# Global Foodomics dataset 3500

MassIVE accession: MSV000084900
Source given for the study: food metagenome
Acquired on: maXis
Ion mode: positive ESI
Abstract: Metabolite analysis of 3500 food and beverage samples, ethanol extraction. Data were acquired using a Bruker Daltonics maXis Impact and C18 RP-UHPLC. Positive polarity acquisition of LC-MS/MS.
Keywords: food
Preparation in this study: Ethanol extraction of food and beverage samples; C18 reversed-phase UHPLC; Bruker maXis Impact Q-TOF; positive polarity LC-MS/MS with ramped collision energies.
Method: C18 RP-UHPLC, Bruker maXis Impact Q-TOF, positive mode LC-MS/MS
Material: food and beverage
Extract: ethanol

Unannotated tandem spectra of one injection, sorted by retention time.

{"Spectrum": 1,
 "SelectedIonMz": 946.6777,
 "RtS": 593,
 "peaks": [[133.0884,72],[165.0941,495],[166.0963,68],[263.2419,71],[307.2673,468],[308.2708,123],[516.4489,1000],[517.4529,310],[944.8202,228],[946.6718,101]]}

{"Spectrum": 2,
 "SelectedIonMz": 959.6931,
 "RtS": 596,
 "peaks": [[133.0887,138],[179.1080,79],[195.1254,64],[263.2412,144],[307.2672,1000],[308.2725,196],[443.3951,216],[516.4477,358],[517.4511,124],[957.7019,150]]}

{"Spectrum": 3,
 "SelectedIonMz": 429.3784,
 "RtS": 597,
 "peaks": [[149.0984,91],[163.1146,90],[164.0849,160],[165.0931,1000],[166.0972,113],[167.0723,93],[177.0933,145],[191.1079,104],[205.1252,150],[429.3776,111]]}

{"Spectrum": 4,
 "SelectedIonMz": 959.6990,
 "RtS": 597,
 "peaks": [[133.0884,165],[179.1096,90],[245.2309,98],[263.2409,155],[307.2677,1000],[308.2700,167],[443.3920,224],[516.4476,374],[517.4518,106],[957.6978,177]]}

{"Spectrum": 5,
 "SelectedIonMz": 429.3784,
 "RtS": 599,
 "peaks": [[149.0983,92],[163.1142,83],[164.0850,132],[165.0932,1000],[166.0971,99],[167.0729,71],[177.0942,126],[191.1094,94],[205.1250,135],[429.3775,96]]}

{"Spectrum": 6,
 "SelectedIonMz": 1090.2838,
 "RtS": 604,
 "peaks": [[133.0879,134],[177.1141,57],[245.2296,70],[263.2405,101],[307.2672,1000],[308.2706,222],[309.2799,70],[1009.5943,66],[1010.6002,58],[1090.2886,341]]}

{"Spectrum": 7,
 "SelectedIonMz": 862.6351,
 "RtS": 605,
 "peaks": [[252.2719,101],[264.2718,1000],[265.2749,204],[282.2832,167],[307.2657,139],[502.5042,169],[520.5153,821],[521.5192,327],[844.6260,163],[845.6270,94]]}

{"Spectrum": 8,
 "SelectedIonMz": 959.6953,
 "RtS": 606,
 "peaks": [[133.0882,153],[179.1087,76],[245.2285,109],[263.2401,175],[307.2668,1000],[308.2716,219],[443.3925,180],[516.4481,374],[517.4510,107],[957.7027,178]]}

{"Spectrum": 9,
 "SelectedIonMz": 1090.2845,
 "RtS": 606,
 "peaks": [[133.0883,149],[177.1151,74],[245.2297,64],[263.2409,122],[307.2670,1000],[308.2717,246],[309.2798,52],[658.4298,49],[1009.5862,103],[1090.2842,378]]}

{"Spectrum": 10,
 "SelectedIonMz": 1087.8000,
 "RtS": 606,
 "peaks": [[133.0886,160],[177.1149,56],[245.2291,74],[263.2397,120],[307.2669,1000],[308.2701,228],[309.2791,56],[658.4243,41],[1009.5869,70],[1087.7948,41]]}

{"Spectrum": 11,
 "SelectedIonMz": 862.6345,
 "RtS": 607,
 "peaks": [[165.0932,69],[252.2721,101],[264.2720,1000],[265.2749,215],[282.2836,146],[307.2669,188],[502.5043,119],[520.5155,660],[521.5195,254],[844.6228,122]]}

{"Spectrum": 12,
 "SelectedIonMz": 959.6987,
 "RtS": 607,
 "peaks": [[133.0880,187],[195.1246,99],[263.2408,213],[307.2670,1000],[308.2677,223],[443.3926,229],[516.4487,436],[517.4508,131],[957.7053,153],[958.1981,181]]}

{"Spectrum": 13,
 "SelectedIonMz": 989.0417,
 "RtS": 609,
 "peaks": [[89.0623,39],[133.0879,142],[135.1199,34],[177.1130,48],[195.1269,65],[245.2274,78],[263.2411,160],[307.2666,1000],[308.2707,220],[309.2834,46]]}

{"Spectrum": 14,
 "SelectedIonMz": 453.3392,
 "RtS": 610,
 "peaks": [[187.0390,1000],[188.0431,147],[205.0504,75],[453.3399,584]]}

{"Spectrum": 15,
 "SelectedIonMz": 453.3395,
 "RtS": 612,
 "peaks": [[187.0390,1000],[188.0436,158],[205.0477,75],[453.3413,548]]}

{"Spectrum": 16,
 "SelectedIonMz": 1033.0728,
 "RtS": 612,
 "peaks": [[89.0615,63],[133.0888,174],[177.1149,73],[239.1516,60],[245.2278,67],[263.2398,99],[283.1792,55],[307.2664,1000],[308.2697,212],[309.2823,69]]}

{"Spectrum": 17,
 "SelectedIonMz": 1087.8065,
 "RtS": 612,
 "peaks": [[89.0616,42],[133.0874,153],[177.1147,62],[245.2286,59],[263.2395,113],[283.1774,52],[307.2669,1000],[308.2695,221],[309.2775,55],[1009.5833,63]]}

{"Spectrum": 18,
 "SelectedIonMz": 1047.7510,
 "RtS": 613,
 "peaks": [[133.0872,177],[177.1154,102],[195.1248,65],[239.1513,67],[245.2291,104],[263.2402,143],[307.2665,1000],[308.2705,265],[309.2759,69],[1046.2499,63]]}

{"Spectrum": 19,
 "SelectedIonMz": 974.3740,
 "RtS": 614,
 "peaks": [[133.0870,113],[177.1146,57],[195.1244,108],[239.1507,61],[245.2286,91],[263.2410,156],[306.2795,63],[307.2663,1000],[308.2700,211],[311.2986,61]]}

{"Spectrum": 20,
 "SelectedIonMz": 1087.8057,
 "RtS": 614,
 "peaks": [[133.0871,156],[177.1142,79],[245.2285,57],[263.2387,123],[289.2566,42],[307.2668,1000],[308.2713,219],[309.2777,57],[351.2956,41],[1009.5932,82]]}

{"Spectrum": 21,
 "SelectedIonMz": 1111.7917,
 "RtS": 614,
 "peaks": [[89.0620,65],[133.0880,167],[177.1139,77],[245.2280,80],[263.2386,103],[307.2674,1000],[308.2688,212],[309.2816,61],[1053.6157,82],[1111.7950,286]]}

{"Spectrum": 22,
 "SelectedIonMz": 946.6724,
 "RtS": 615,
 "peaks": [[133.0878,88],[165.0928,522],[263.2393,81],[307.2671,595],[308.2709,122],[516.4474,1000],[517.4509,368],[518.4515,62],[944.8168,224],[946.6715,119]]}

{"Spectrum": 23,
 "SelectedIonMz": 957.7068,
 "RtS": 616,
 "peaks": [[133.0882,183],[195.1263,90],[245.2298,101],[263.2384,150],[307.2669,1000],[308.2720,196],[443.3940,179],[516.4467,278],[517.4539,119],[957.7013,133]]}

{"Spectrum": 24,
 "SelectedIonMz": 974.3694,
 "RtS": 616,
 "peaks": [[133.0881,119],[177.1144,75],[195.1239,65],[239.1510,64],[245.2301,85],[263.2409,169],[306.2803,60],[307.2674,1000],[308.2693,199],[311.2998,94]]}

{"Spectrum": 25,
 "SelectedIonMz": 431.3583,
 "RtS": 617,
 "peaks": [[151.0772,137],[163.1137,85],[164.0844,159],[165.0570,85],[165.0930,1000],[166.0966,104],[167.0723,358],[177.0932,149],[191.1088,101],[205.1249,161]]}

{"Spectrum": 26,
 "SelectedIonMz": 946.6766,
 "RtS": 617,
 "peaks": [[133.0874,100],[165.0931,544],[166.0959,75],[263.2396,81],[307.2668,658],[308.2713,164],[516.4471,1000],[517.4506,389],[944.8171,264],[946.6680,132]]}

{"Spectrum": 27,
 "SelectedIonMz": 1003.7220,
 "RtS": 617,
 "peaks": [[89.0631,52],[133.0875,154],[177.1133,70],[239.1526,64],[245.2285,113],[263.2388,156],[307.2664,1000],[308.2711,222],[309.2792,100],[946.6709,58]]}

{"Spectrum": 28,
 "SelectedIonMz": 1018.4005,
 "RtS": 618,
 "peaks": [[133.0888,181],[177.1131,83],[195.1245,53],[245.2296,57],[263.2401,123],[283.1785,60],[307.2670,1000],[308.2706,209],[309.2804,98],[1016.7504,49]]}

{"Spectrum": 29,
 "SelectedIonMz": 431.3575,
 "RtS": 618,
 "peaks": [[149.0985,97],[151.0763,147],[164.0846,136],[165.0569,100],[165.0931,1000],[166.0968,105],[167.0722,427],[177.0929,120],[191.1083,111],[205.1250,171]]}

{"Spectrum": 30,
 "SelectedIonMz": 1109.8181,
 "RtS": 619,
 "peaks": [[89.0611,57],[133.0872,150],[177.1138,72],[245.2276,55],[263.2391,129],[307.2667,1000],[308.2691,234],[309.2759,63],[680.4358,65],[1053.6122,57]]}
